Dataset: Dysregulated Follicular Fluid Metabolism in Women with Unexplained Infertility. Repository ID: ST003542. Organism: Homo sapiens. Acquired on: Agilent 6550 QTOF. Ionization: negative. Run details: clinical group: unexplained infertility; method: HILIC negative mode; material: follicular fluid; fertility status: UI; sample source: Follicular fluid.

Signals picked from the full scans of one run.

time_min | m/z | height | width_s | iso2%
11.09 | 221.062 | 4.8e2 | 25 | -
11.09 | 726.091 | 4.7e2 | 35 | -
11.11 | 418.070 | 2.8e3 | 116 | -
11.11 | 132.994 | 1.1e3 | 107 | -
11.11 | 459.164 | 9.6e2 | 56 | -
11.11 | 445.062 | 8.7e2 | 103 | -
11.11 | 420.093 | 7.7e2 | 15 | -
11.11 | 451.571 | 7.2e2 | 92 | -
11.11 | 310.091 | 7.1e2 | 110 | -
11.11 | 378.086 | 7.1e2 | 59 | -
11.11 | 205.031 | 6.4e2 | 67 | -
11.11 | 774.146 | 4.7e2 | 41 | -
11.11 | 755.133 | 4.7e2 | 16 | -
11.11 | 618.068 | 4.7e2 | 44 | -
11.11 | 474.162 | 4.4e2 | 4 | -
11.11 | 443.197 | 4.3e2 | 75 | -
11.13 | 436.069 | 1.2e3 | 88 | -
11.13 | 510.059 | 6.5e2 | 60 | -
11.13 | 407.080 | 5.6e2 | 21 | -
11.13 | 112.010 | 5.2e2 | 46 | -
11.14 | 516.560 | 1.3e3 | 55 | -
11.14 | 649.064 | 1.3e3 | 107 | -
11.14 | 330.077 | 8.6e2 | 59 | -
11.14 | 369.020 | 5.7e2 | 70 | -
11.14 | 174.073 | 4.4e2 | 8 | -
11.16 | 359.095 | 1.7e3 | 63 | -
11.16 | 165.033 | 1.0e3 | 10 | -
11.16 | 450.063 | 9.2e2 | 59 | -
11.16 | 817.132 | 8.1e2 | 93 | -
11.16 | 350.114 | 6.8e2 | 23 | -
11.16 | 773.142 | 6.5e2 | 59 | -
11.16 | 110.023 | 6.3e2 | 87 | -
11.16 | 369.093 | 6.0e2 | 25 | -
11.16 | 419.118 | 5.9e2 | 91 | -
11.16 | 386.067 | 4.8e2 | 30 | -
11.16 | 572.069 | 4.3e2 | 11 | -
11.16 | 574.272 | 4.3e2 | 25 | -
11.23 | 254.040 | 1.2e3 | 181 | -
11.23 | 151.022 | 1.1e3 | 98 | -
11.23 | 516.055 | 7.7e2 | 55 | -
